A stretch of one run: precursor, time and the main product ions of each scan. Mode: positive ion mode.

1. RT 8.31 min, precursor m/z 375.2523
{145.0183, 224}, {163.0286, 163}, {189.0435, 308}, {196.0832, 182}, {207.0533, 431}, {227.1022, 165}, {233.0692, 630}, {251.0792, 247}, {259.0881, 201}, {277.0958, 376}, {333.2110, 177}, {355.2248, 428}, {355.7307, 204}, {375.2507, 1000}

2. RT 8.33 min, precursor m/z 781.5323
{693.4727, 54}, {781.5291, 1000}

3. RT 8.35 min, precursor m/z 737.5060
{737.5020, 1000}

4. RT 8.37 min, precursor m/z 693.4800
{693.4776, 1000}, {693.9654, 20}

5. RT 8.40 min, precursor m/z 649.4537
{649.4503, 1000}, {649.9213, 8}

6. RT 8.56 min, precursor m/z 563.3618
{133.0847, 52}, {177.1127, 55}, {188.1034, 59}, {427.2079, 39}, {560.8558, 30}, {561.3953, 778}, {563.3578, 1000}

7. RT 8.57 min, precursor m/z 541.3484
{133.0883, 32}, {144.0773, 21}, {283.2593, 29}, {340.3218, 42}, {538.3292, 30}, {538.8355, 44}, {541.3463, 1000}

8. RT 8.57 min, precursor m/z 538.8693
{133.0875, 614}, {144.0768, 712}, {177.1094, 502}, {283.2631, 627}, {289.1572, 444}, {333.1862, 956}, {340.3253, 1000}, {341.3275, 434}

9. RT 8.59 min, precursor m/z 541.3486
{123.1167, 37}, {166.0880, 29}, {177.1156, 30}, {283.2626, 39}, {329.2153, 35}, {340.3190, 123}, {463.2479, 34}, {538.3324, 58}, {538.8409, 54}, {541.3456, 1000}

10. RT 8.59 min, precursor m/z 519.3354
{144.0771, 28}, {162.9891, 27}, {166.0926, 23}, {289.1585, 28}, {359.2159, 39}, {377.2157, 36}, {413.2926, 29}, {516.3248, 45}, {516.8257, 63}, {517.3698, 484}, {519.3330, 1000}

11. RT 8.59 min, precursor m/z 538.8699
{144.0721, 539}, {340.3194, 1000}, {399.2758, 498}

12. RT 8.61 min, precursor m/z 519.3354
{133.0836, 46}, {144.0768, 44}, {166.0884, 22}, {177.1115, 48}, {221.1350, 21}, {289.1649, 34}, {333.1873, 24}, {371.2370, 23}, {377.2094, 28}, {516.3247, 34}, {516.8220, 40}, {517.3683, 316}, {519.3323, 1000}

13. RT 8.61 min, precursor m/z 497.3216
{133.0809, 37}, {144.0776, 23}, {177.1104, 45}, {289.1591, 28}, {333.1862, 34}, {427.2220, 25}, {481.2631, 21}, {494.3099, 30}, {494.8085, 34}, {495.8189, 32}, {497.3187, 1000}

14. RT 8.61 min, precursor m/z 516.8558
{133.0863, 462}, {144.0736, 382}, {166.0901, 362}, {177.1123, 468}, {187.1294, 855}, {282.2817, 340}, {283.2673, 1000}, {284.2640, 750}, {333.1851, 432}, {421.2376, 301}, {514.3600, 345}, {514.4477, 741}

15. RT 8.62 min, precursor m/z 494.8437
{133.0865, 884}, {144.0748, 697}, {177.1112, 1000}, {289.1679, 364}, {333.1854, 333}, {377.2160, 501}, {427.2036, 725}, {435.2158, 342}, {481.2612, 358}

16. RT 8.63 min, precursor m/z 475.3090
{133.0852, 41}, {144.0752, 35}, {177.1126, 35}, {221.1388, 23}, {282.2715, 22}, {311.2954, 67}, {333.1878, 40}, {375.2078, 25}, {377.1976, 25}, {413.2783, 23}, {472.2942, 31}, {472.7989, 58}, {473.3461, 228}, {475.3081, 1000}

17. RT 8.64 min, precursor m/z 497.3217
{133.0823, 53}, {144.0776, 56}, {166.0883, 30}, {177.1128, 77}, {289.1588, 36}, {494.3095, 89}, {494.8152, 60}, {495.3163, 46}, {497.3201, 1000}

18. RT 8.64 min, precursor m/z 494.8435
{134.0909, 693}, {166.0873, 526}, {177.1096, 609}, {221.1428, 688}, {233.0674, 651}, {333.1855, 1000}, {481.2607, 530}

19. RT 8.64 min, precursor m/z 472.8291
{133.0845, 912}, {144.0765, 941}, {166.0903, 325}, {177.1099, 876}, {277.0975, 310}, {282.2817, 398}, {289.1583, 387}, {311.2958, 1000}, {312.2994, 401}, {333.1880, 687}, {334.1854, 363}, {377.2139, 608}

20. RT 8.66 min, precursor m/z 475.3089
{166.0909, 33}, {177.1138, 42}, {282.2759, 86}, {289.1612, 32}, {311.2896, 52}, {333.1877, 77}, {377.2093, 41}, {437.2307, 31}, {472.2980, 63}, {472.8044, 73}, {473.3464, 312}, {475.3067, 1000}

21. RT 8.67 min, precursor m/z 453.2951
{133.0834, 39}, {144.0749, 35}, {177.1132, 32}, {277.1030, 44}, {377.2088, 28}, {450.2812, 28}, {451.2855, 43}, {451.7752, 34}, {453.2939, 1000}

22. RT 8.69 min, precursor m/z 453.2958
{133.0829, 58}, {177.1105, 64}, {450.2765, 62}, {450.7798, 57}, {453.2921, 1000}

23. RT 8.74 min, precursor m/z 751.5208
{751.5181, 1000}

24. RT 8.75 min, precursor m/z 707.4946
{707.4910, 1000}, {707.6451, 17}

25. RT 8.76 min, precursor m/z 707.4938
{707.4927, 1000}, {707.7012, 6}

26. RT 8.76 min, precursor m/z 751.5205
{283.2589, 12}, {751.5197, 1000}

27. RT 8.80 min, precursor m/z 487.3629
{487.3610, 1000}

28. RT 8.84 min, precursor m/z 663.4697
{661.4080, 16}, {663.4650, 1000}

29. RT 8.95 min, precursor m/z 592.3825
{133.0856, 45}, {144.0764, 49}, {589.3803, 30}, {590.3849, 51}, {590.8806, 30}, {592.3786, 1000}

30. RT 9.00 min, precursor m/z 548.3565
{133.0844, 20}, {144.0745, 36}, {177.1104, 31}, {188.0975, 21}, {221.1393, 20}, {243.1197, 18}, {333.1877, 18}, {377.2181, 26}, {545.8405, 35}, {546.3533, 24}, {546.8505, 18}, {548.3529, 1000}

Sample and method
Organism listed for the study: Homo sapiens
Mass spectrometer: maXis
Material: child mattress dust
Health: no asthma
Title: Mattress Dust
Tags: asthma
